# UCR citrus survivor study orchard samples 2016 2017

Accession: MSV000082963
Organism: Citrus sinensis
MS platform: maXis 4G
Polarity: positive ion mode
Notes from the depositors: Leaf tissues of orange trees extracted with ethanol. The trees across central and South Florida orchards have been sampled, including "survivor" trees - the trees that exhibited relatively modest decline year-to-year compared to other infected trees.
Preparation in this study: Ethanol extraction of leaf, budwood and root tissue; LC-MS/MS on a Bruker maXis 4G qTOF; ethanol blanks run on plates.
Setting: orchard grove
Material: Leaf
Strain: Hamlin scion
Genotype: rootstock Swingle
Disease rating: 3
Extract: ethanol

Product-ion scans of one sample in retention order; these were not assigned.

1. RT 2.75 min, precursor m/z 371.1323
m/z 371.133; 100 | 285.095; 64 | 286.099; 14 | 127.040; 9 | 303.090; 9 | 176.041; 7 | 327.163; 6 | 356.325; 6 | 175.043; 6 | 343.090; 5 | 179.069; 5 | 207.067; 5 | 334.084; 5 | 279.137; 5 | 153.018; 5 | 177.054; 5 | 332.083; 4 | 267.090; 4

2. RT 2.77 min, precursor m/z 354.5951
m/z 343.082; 100 | 334.083; 92 | 303.084; 89 | 325.079; 68 | 153.019; 42 | 177.055; 31 | 304.091; 24 | 195.029; 22 | 237.026; 20 | 246.002; 15 | 179.024; 14 | 335.058; 14 | 216.042; 14 | 288.999; 14 | 334.787; 14 | 190.022; 13 | 180.025; 13 | 185.023; 13

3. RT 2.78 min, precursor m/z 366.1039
m/z 343.088; 100 | 334.083; 74 | 303.086; 65 | 325.077; 60 | 177.055; 28 | 153.019; 28 | 207.065; 17 | 219.019; 15 | 237.028; 13 | 344.092; 9 | 304.090; 9 | 203.024; 8 | 85.029; 7 | 175.038; 7 | 261.053; 7 | 158.997; 6 | 143.001; 6 | 359.046; 6

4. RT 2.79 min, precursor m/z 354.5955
m/z 343.087; 100 | 303.084; 84 | 325.076; 75 | 334.083; 57 | 153.019; 40 | 177.055; 36 | 335.095; 25 | 179.029; 22 | 326.078; 21 | 98.974; 16 | 261.071; 16 | 85.029; 15 | 287.053; 14 | 205.071; 14 | 324.078; 13 | 304.096; 13 | 237.028; 12 | 303.041; 12

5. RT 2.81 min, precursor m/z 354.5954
m/z 343.086; 100 | 334.079; 93 | 153.019; 59 | 177.054; 47 | 325.080; 37 | 201.054; 26 | 97.030; 23 | 335.086; 20 | 207.022; 20 | 326.075; 19 | 182.994; 16 | 174.868; 15 | 273.067; 15 | 303.091; 15 | 210.020; 15 | 264.028; 14 | 269.047; 13 | 331.132; 13

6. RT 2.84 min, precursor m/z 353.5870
m/z 301.070; 100 | 167.071; 13 | 203.025; 11 | 286.052; 11 | 302.072; 9 | 229.073; 9 | 303.095; 9 | 342.077; 9 | 219.016; 9 | 143.008; 9 | 333.077; 8 | 234.988; 8 | 324.062; 8 | 300.084; 7 | 147.043; 7 | 201.007; 7 | 271.065; 7 | 291.016; 6

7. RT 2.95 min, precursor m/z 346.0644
m/z 346.062; 100 | 332.052; 45 | 223.132; 38 | 219.018; 23 | 261.031; 22 | 199.038; 19 | 177.058; 19 | 241.143; 18 | 333.058; 18 | 149.056; 17 | 289.049; 17 | 83.050; 17 | 129.988; 17 | 317.062; 15 | 111.988; 15 | 237.018; 14 | 125.064; 13 | 195.996; 13

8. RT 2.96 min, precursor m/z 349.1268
m/z 349.129; 100 | 245.117; 20 | 296.930; 15 | 264.892; 14 | 287.039; 14 | 326.068; 14 | 283.752; 14 | 207.057; 13 | 234.996; 12 | 327.097; 12 | 207.085; 12 | 268.138; 11 | 308.968; 11 | 306.086; 11 | 168.088; 11 | 176.061; 10 | 343.071; 10 | 316.052; 10

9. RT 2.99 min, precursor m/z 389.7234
m/z 389.722; 100 | 86.099; 17 | 349.135; 16 | 159.092; 11 | 237.138; 11 | 195.113; 10 | 376.225; 10 | 301.064; 10 | 285.080; 10 | 324.126; 8 | 291.166; 8 | 207.066; 8 | 274.063; 8 | 85.023; 8 | 334.204; 8 | 326.133; 7 | 376.093; 7 | 215.060; 7

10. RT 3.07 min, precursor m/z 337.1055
m/z 337.103; 100 | 326.049; 13 | 335.124; 13 | 295.210; 12 | 312.922; 11 | 262.275; 10 | 219.963; 10 | 212.925; 9 | 251.001; 9 | 172.942; 9 | 294.927; 8 | 202.097; 8 | 175.025; 8 | 230.058; 8 | 154.996; 7 | 314.068; 7 | 105.067; 7 | 275.105; 7

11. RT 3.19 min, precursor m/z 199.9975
m/z 199.997; 100 | 158.003; 43 | 176.978; 41 | 188.043; 23 | 194.055; 21 | 171.075; 15 | 194.985; 15 | 175.968; 15 | 185.055; 13 | 152.953; 11 | 157.963; 11 | 158.969; 11 | 188.015; 11 | 116.937; 10 | 156.975; 9 | 176.010; 9 | 194.026; 9 | 125.002; 8

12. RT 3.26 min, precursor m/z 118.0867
m/z 118.088; 100 | 115.506; 24 | 106.499; 15

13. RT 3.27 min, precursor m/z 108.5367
m/z 96.134; 100 | 96.012; 94 | 87.008; 78 | 99.015; 69 | 77.987; 53

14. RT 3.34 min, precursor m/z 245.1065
m/z 245.110; 100 | 210.066; 23 | 234.946; 20 | 189.054; 20 | 95.085; 19 | 219.078; 16 | 156.036; 15 | 241.929; 13 | 230.094; 12 | 131.002; 9 | 131.048; 8 | 176.073; 8 | 220.941; 8 | 85.026; 7 | 145.027; 7 | 196.113; 7 | 224.077; 7 | 93.065; 6

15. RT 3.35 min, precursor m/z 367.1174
m/z 315.094; 100 | 324.097; 39 | 272.071; 29 | 285.076; 19 | 365.134; 17 | 367.120; 15 | 200.052; 14 | 306.091; 10 | 263.062; 10 | 158.994; 10 | 164.081; 8 | 281.070; 8 | 286.097; 8 | 268.101; 7 | 243.071; 7 | 333.079; 6 | 182.045; 6 | 215.050; 6

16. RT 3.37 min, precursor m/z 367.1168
m/z 315.093; 100 | 243.074; 66 | 324.100; 36 | 163.076; 31 | 367.115; 27 | 285.085; 25 | 209.064; 24 | 263.069; 23 | 365.138; 23 | 272.073; 20 | 294.095; 18 | 221.057; 17 | 365.192; 16 | 237.044; 14 | 242.064; 13 | 200.053; 11 | 177.056; 11 | 269.953; 11

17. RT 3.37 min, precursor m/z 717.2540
m/z 717.255; 100 | 545.192; 79 | 631.217; 67 | 527.177; 18 | 546.187; 16 | 485.171; 14 | 632.236; 13 | 589.559; 11 | 149.062; 10 | 418.057; 10 | 547.191; 10 | 323.107; 9 | 87.008; 9 | 655.246; 9 | 528.172; 8 | 283.211; 8 | 325.095; 8 | 702.243; 8

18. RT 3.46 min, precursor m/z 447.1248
m/z 447.126; 100 | 377.054; 39 | 395.072; 15 | 324.653; 14 | 161.135; 12 | 359.045; 12 | 301.076; 12 | 314.139; 12 | 374.101; 12 | 438.121; 12 | 287.089; 12 | 445.178; 12 | 176.977; 11 | 215.047; 11 | 237.011; 10 | 101.059; 10 | 246.978; 10 | 215.006; 10

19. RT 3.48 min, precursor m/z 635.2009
m/z 635.198; 100 | 485.187; 59 | 632.328; 55 | 467.171; 44 | 607.218; 37 | 289.056; 35 | 633.350; 31 | 589.192; 30 | 503.200; 26 | 632.199; 24 | 433.162; 19 | 449.161; 18 | 383.283; 17 | 617.204; 17 | 206.122; 17 | 370.136; 17 | 457.164; 16 | 291.093; 16

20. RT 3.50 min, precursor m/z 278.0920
m/z 235.074; 100 | 226.067; 57 | 143.001; 52 | 203.020; 47 | 269.091; 39 | 119.083; 36 | 244.085; 32 | 213.078; 30 | 189.127; 29 | 124.993; 26 | 196.052; 26 | 163.051; 24 | 147.083; 23 | 205.061; 23 | 219.015; 23 | 204.078; 22 | 278.090; 22 | 161.133; 21

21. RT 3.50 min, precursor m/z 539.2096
m/z 539.210; 100 | 453.175; 65 | 454.177; 12 | 507.500; 10 | 455.178; 8 | 413.184; 7 | 435.168; 6 | 251.139; 5 | 498.501; 5 | 519.001; 5 | 233.122; 4 | 393.150; 4 | 173.095; 4 | 325.099; 4 | 536.172; 3 | 449.184; 3 | 127.040; 3 | 146.105; 3

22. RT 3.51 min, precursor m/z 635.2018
m/z 635.211; 100 | 633.350; 71 | 485.181; 51 | 355.125; 31 | 467.174; 26 | 517.169; 26 | 337.109; 19 | 311.130; 18 | 367.283; 16 | 589.193; 16 | 499.175; 16 | 503.200; 16 | 373.137; 15 | 590.199; 15 | 633.145; 15 | 370.149; 15 | 239.069; 14 | 397.129; 14

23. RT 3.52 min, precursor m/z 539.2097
m/z 539.212; 100 | 453.174; 97 | 507.499; 57 | 281.079; 41 | 498.499; 32 | 454.177; 27 | 510.005; 27 | 435.159; 23 | 299.087; 17 | 519.493; 15 | 395.713; 14 | 210.016; 14 | 109.022; 13 | 404.493; 13 | 451.480; 13 | 496.367; 13 | 526.151; 12 | 385.181; 11

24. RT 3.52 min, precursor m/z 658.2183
m/z 635.198; 100 | 636.207; 31 | 485.183; 29 | 486.185; 26 | 517.365; 25 | 656.286; 24 | 439.175; 23 | 274.093; 19 | 449.185; 18 | 589.210; 18 | 145.029; 18 | 371.145; 18 | 248.122; 17 | 389.171; 17 | 498.588; 16 | 215.067; 16 | 442.774; 16 | 513.188; 16

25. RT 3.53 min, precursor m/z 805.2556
m/z 497.144; 100 | 195.066; 54 | 153.055; 29 | 153.022; 27 | 311.087; 27 | 498.147; 27 | 763.370; 14 | 802.387; 13 | 589.182; 13 | 451.190; 12 | 149.058; 12 | 303.085; 11 | 325.108; 11 | 607.171; 11 | 263.119; 10 | 507.272; 10 | 523.350; 10 | 801.321; 9

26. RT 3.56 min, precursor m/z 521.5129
m/z 507.501; 100 | 498.498; 76 | 463.698; 27 | 107.057; 23 | 343.288; 23 | 395.481; 23 | 431.531; 22 | 482.244; 21 | 85.063; 20 | 208.059; 20 | 354.084; 19 | 506.170; 19 | 502.657; 18 | 149.130; 18 | 350.897; 18 | 223.209; 17 | 276.126; 17 | 510.005; 17

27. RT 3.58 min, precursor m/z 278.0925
m/z 235.949; 100 | 143.001; 90 | 121.064; 87 | 205.063; 76 | 226.069; 69 | 226.042; 68 | 171.045; 60 | 227.069; 56 | 213.087; 53 | 157.035; 52 | 217.076; 52 | 136.030; 50 | 189.133; 50 | 215.120; 47 | 235.062; 47 | 107.081; 45 | 141.044; 45 | 179.029; 45

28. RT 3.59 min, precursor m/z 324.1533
m/z 315.148; 100 | 300.141; 97 | 191.027; 39 | 306.140; 39 | 281.073; 38 | 190.110; 37 | 271.101; 33 | 253.080; 28 | 263.144; 26 | 85.029; 25 | 173.082; 25 | 202.991; 25 | 301.131; 25 | 297.148; 23 | 81.069; 23 | 257.139; 23 | 262.134; 23 | 237.132; 22

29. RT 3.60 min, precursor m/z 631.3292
m/z 631.329; 100 | 629.315; 88 | 289.053; 28 | 383.278; 16 | 587.341; 13 | 363.250; 12 | 203.052; 10 | 585.346; 8 | 310.916; 8 | 381.237; 8 | 409.120; 8 | 588.347; 8 | 177.052; 7 | 365.276; 7 | 366.274; 7 | 517.920; 7 | 418.271; 7 | 589.350; 7

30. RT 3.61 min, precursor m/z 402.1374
m/z 350.116; 100 | 269.086; 89 | 226.068; 42 | 298.093; 30 | 278.091; 29 | 307.094; 27 | 235.070; 22 | 221.034; 18 | 349.077; 17 | 127.041; 15 | 299.090; 15 | 105.034; 13 | 289.083; 11 | 92.951; 11 | 203.021; 10 | 245.032; 10 | 182.994; 9 | 217.078; 9

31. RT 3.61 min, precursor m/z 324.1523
m/z 271.101; 100 | 315.155; 77 | 324.155; 64 | 292.143; 63 | 219.019; 57 | 182.112; 53 | 281.075; 50 | 259.098; 48 | 255.142; 46 | 176.989; 42 | 200.119; 41 | 278.149; 41 | 213.093; 39 | 307.159; 39 | 81.071; 38 | 194.079; 37 | 251.094; 37 | 264.249; 37

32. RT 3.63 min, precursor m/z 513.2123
m/z 513.214; 100 | 469.216; 21 | 187.078; 21 | 97.027; 20 | 209.141; 14 | 321.183; 13 | 194.110; 12 | 402.149; 12 | 323.164; 11 | 266.288; 10 | 328.077; 10 | 350.115; 10 | 183.117; 10 | 293.155; 10 | 425.083; 10 | 510.847; 10 | 365.109; 9 | 259.100; 9

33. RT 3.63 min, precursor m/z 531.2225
m/z 513.212; 100 | 469.221; 29 | 514.211; 21 | 531.216; 12 | 528.196; 11 | 515.211; 11 | 181.104; 9 | 263.103; 9 | 390.990; 9 | 185.099; 8 | 411.179; 8 | 511.167; 8 | 159.126; 8 | 211.112; 8 | 271.063; 7 | 290.162; 7 | 305.151; 7 | 349.177; 7

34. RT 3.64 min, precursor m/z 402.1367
m/z 269.087; 100 | 350.113; 44 | 298.091; 41 | 226.071; 22 | 307.093; 20 | 235.072; 17 | 278.090; 15 | 143.002; 11 | 177.010; 10 | 270.091; 10 | 321.097; 9 | 289.089; 9 | 109.028; 9 | 393.166; 9 | 353.155; 8 | 353.388; 8 | 265.058; 7 | 346.117; 7

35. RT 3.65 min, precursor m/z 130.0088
m/z 130.008; 100 | 78.996; 30 | 122.013; 19 | 102.012; 16 | 106.962; 16 | 106.994; 16 | 110.020; 16 | 116.006; 15 | 120.025; 14 | 88.954; 13 | 97.000; 10 | 79.012; 6

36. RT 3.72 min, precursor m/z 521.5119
m/z 274.072; 100 | 275.073; 12 | 231.054; 9 | 507.499; 9 | 498.502; 8 | 508.003; 6 | 177.056; 5 | 133.102; 5 | 519.529; 4 | 409.727; 4 | 230.045; 3 | 259.114; 3 | 514.889; 3 | 518.675; 3 | 81.067; 3 | 244.916; 3 | 367.057; 3 | 430.965; 3

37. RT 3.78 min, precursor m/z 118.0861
m/z 118.087; 100 | 96.010; 12

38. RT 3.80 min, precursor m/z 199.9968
m/z 199.999; 100 | 158.003; 34 | 176.014; 31 | 176.980; 29 | 192.987; 17 | 138.963; 15 | 157.945; 15 | 122.950; 14 | 167.935; 14 | 181.988; 14 | 138.063; 14 | 193.976; 14 | 176.044; 12 | 158.968; 12 | 160.963; 12 | 135.945; 10 | 183.085; 10 | 159.077; 10

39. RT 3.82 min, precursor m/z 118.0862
m/z 118.086; 100 | 118.121; 12 | 118.048; 10

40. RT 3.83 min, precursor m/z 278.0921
m/z 235.073; 100 | 269.090; 67 | 226.071; 61 | 105.072; 44 | 278.091; 41 | 236.082; 27 | 244.080; 27 | 189.125; 25 | 133.064; 22 | 175.028; 20 | 201.006; 20 | 253.958; 19 | 265.043; 18 | 234.954; 17 | 252.966; 17 | 81.073; 16 | 203.023; 16 | 247.101; 15

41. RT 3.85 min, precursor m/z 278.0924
m/z 235.076; 100 | 226.067; 41 | 189.125; 30 | 255.092; 20 | 198.960; 17 | 139.011; 13 | 203.029; 13 | 192.072; 13 | 234.954; 13 | 98.974; 12 | 175.057; 12 | 221.095; 11 | 235.952; 11 | 131.089; 11 | 213.082; 11 | 213.927; 10 | 237.023; 10 | 254.952; 10

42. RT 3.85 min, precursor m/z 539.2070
m/z 539.207; 100 | 453.174; 98 | 498.500; 67 | 507.494; 51 | 293.215; 39 | 454.178; 30 | 519.004; 27 | 509.999; 20 | 451.488; 19 | 165.088; 18 | 173.081; 17 | 273.147; 17 | 281.079; 17 | 537.222; 16 | 459.024; 16 | 321.935; 14 | 399.898; 14 | 489.518; 13

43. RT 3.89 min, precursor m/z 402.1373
m/z 350.117; 100 | 307.094; 94 | 298.088; 83 | 235.069; 45 | 359.126; 45 | 376.681; 37 | 341.114; 36 | 277.086; 35 | 269.087; 33 | 362.188; 32 | 377.185; 31 | 245.027; 30 | 173.014; 26 | 361.662; 26 | 342.113; 25 | 181.044; 24 | 226.065; 24 | 260.088; 23

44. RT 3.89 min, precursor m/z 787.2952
m/z 787.303; 100 | 615.225; 82 | 701.261; 59 | 555.206; 15 | 616.234; 14 | 597.220; 14 | 383.676; 12 | 702.282; 10 | 495.181; 8 | 617.232; 7 | 559.232; 6 | 145.045; 5 | 683.242; 5 | 340.138; 5 | 383.841; 5 | 784.804; 5 | 322.091; 5 | 575.747; 5

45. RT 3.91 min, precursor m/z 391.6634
m/z 391.663; 100 | 369.162; 25 | 382.655; 20 | 383.169; 19 | 193.153; 13 | 373.653; 12 | 115.057; 11 | 283.083; 11 | 341.119; 11 | 244.111; 11 | 349.142; 10 | 262.042; 10 | 271.111; 10 | 159.994; 10 | 141.093; 9 | 193.096; 9 | 377.769; 9 | 364.162; 8

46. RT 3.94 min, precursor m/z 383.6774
m/z 383.678; 100 | 374.673; 14 | 375.170; 8 | 368.675; 6 | 375.679; 5 | 130.062; 5 | 218.102; 5 | 216.064; 3 | 300.104; 3 | 346.678; 3 | 370.177; 3 | 322.199; 2 | 331.885; 2 | 223.080; 2 | 367.037; 2 | 96.090; 2 | 212.128; 2 | 157.060; 2

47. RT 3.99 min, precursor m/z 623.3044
m/z 441.262; 100 | 459.276; 88 | 423.257; 37 | 134.105; 34 | 248.923; 26 | 161.100; 25 | 460.232; 23 | 249.160; 22 | 460.280; 21 | 325.183; 20 | 172.110; 19 | 381.240; 19 | 499.222; 18 | 265.140; 18 | 311.188; 17 | 145.099; 17 | 393.247; 17 | 162.069; 17

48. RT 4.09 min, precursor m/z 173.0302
m/z 150.015; 100 | 132.003; 30 | 168.026; 18 | 131.015; 13 | 133.980; 11 | 84.957; 11 | 151.014; 11 | 138.950; 8 | 149.943; 8 | 129.983; 7 | 137.066; 6 | 170.922; 5 | 149.912; 4

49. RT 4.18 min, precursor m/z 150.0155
m/z 150.014; 100 | 132.003; 21 | 128.023; 19 | 127.005; 13 | 122.019; 11 | 135.041; 10 | 117.092; 10 | 126.976; 7

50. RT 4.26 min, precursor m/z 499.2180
m/z 499.214; 100 | 413.179; 52 | 231.139; 18 | 414.187; 10 | 395.162; 5 | 353.160; 5 | 375.184; 4 | 259.094; 4 | 397.149; 4 | 415.196; 3 | 229.139; 3 | 435.708; 3 | 324.028; 3 | 222.028; 2 | 391.368; 2 | 478.665; 2 | 143.092; 2 | 470.213; 2

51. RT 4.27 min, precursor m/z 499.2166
m/z 499.218; 100 | 413.178; 96 | 414.181; 16 | 395.167; 14 | 413.133; 7 | 127.040; 5 | 342.876; 5 | 327.108; 5 | 416.186; 4 | 339.108; 4 | 301.070; 4 | 172.077; 4 | 420.814; 4 | 311.130; 3 | 359.049; 3 | 389.992; 3 | 493.155; 3 | 311.169; 3

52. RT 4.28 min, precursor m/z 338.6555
m/z 337.106; 100 | 298.020; 10 | 267.127; 8 | 311.908; 8 | 121.101; 8 | 295.929; 8 | 159.086; 7 | 246.104; 7 | 138.062; 7 | 255.141; 6 | 95.043; 6 | 147.015; 6 | 274.876; 6 | 313.918; 6 | 318.081; 6 | 123.120; 5 | 252.964; 5 | 255.107; 5

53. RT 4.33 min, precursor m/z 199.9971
m/z 199.998; 100 | 176.014; 33 | 176.980; 29 | 194.989; 21 | 197.054; 12 | 84.959; 11 | 170.034; 10 | 155.050; 10 | 159.010; 9 | 167.004; 9 | 93.037; 9 | 194.055; 9 | 146.960; 9 | 178.012; 9 | 141.072; 8 | 116.977; 8 | 194.032; 8 | 151.005; 7

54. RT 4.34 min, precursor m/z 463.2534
m/z 341.198; 100 | 323.186; 40 | 161.132; 20 | 305.176; 19 | 359.206; 13 | 342.199; 13 | 197.156; 12 | 151.076; 11 | 137.132; 11 | 119.085; 10 | 237.148; 10 | 95.086; 9 | 324.187; 8 | 179.142; 8 | 325.189; 6 | 133.097; 5 | 135.116; 5 | 127.038; 5

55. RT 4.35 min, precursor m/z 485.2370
m/z 485.235; 100 | 399.199; 74 | 400.204; 17 | 381.188; 5 | 339.178; 4 | 313.133; 4 | 482.227; 3 | 401.208; 3 | 271.119; 2 | 464.868; 2 | 341.182; 2 | 382.202; 2 | 93.069; 2 | 267.124; 2 | 127.040; 2

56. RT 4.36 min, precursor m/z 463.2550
m/z 341.197; 100 | 323.185; 67 | 305.174; 29 | 359.206; 19 | 179.144; 18 | 342.197; 16 | 197.155; 14 | 161.131; 11 | 324.191; 10 | 119.086; 9 | 287.169; 7 | 127.040; 6 | 151.077; 6 | 343.199; 5 | 173.119; 5 | 135.118; 5 | 306.176; 4 | 137.131; 4

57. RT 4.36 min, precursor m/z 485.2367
m/z 485.236; 100 | 399.199; 76 | 400.206; 15 | 381.187; 8 | 339.178; 4 | 267.134; 3 | 428.872; 3 | 401.205; 2 | 271.125; 2 | 446.860; 2 | 237.153; 2 | 259.100; 2 | 313.132; 2 | 81.070; 2 | 285.140; 2 | 330.139; 2 | 127.039; 2 | 399.125; 2

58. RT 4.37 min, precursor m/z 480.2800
m/z 341.195; 100 | 399.202; 57 | 323.185; 49 | 342.201; 28 | 197.153; 26 | 305.174; 23 | 127.039; 23 | 360.211; 19 | 155.112; 19 | 359.212; 17 | 97.066; 16 | 273.141; 16 | 313.131; 15 | 343.042; 15 | 456.022; 14 | 179.142; 14 | 295.128; 13 | 251.068; 13

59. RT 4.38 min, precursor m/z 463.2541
m/z 341.196; 100 | 323.187; 51 | 359.209; 25 | 305.177; 22 | 324.191; 13 | 342.201; 12 | 127.040; 10 | 197.152; 9 | 360.207; 8 | 95.085; 7 | 343.203; 6 | 179.142; 6 | 237.145; 6 | 287.166; 6 | 325.192; 6 | 119.089; 5 | 323.142; 5 | 225.151; 5

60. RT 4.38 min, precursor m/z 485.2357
m/z 485.236; 100 | 399.200; 37 | 400.196; 11 | 428.859; 9 | 446.866; 7 | 381.192; 7 | 482.220; 7 | 350.936; 5 | 199.072; 5 | 408.031; 5 | 400.661; 5 | 378.162; 5 | 176.944; 5 | 387.037; 5 | 119.082; 4 | 137.936; 4 | 325.131; 4 | 194.178; 4
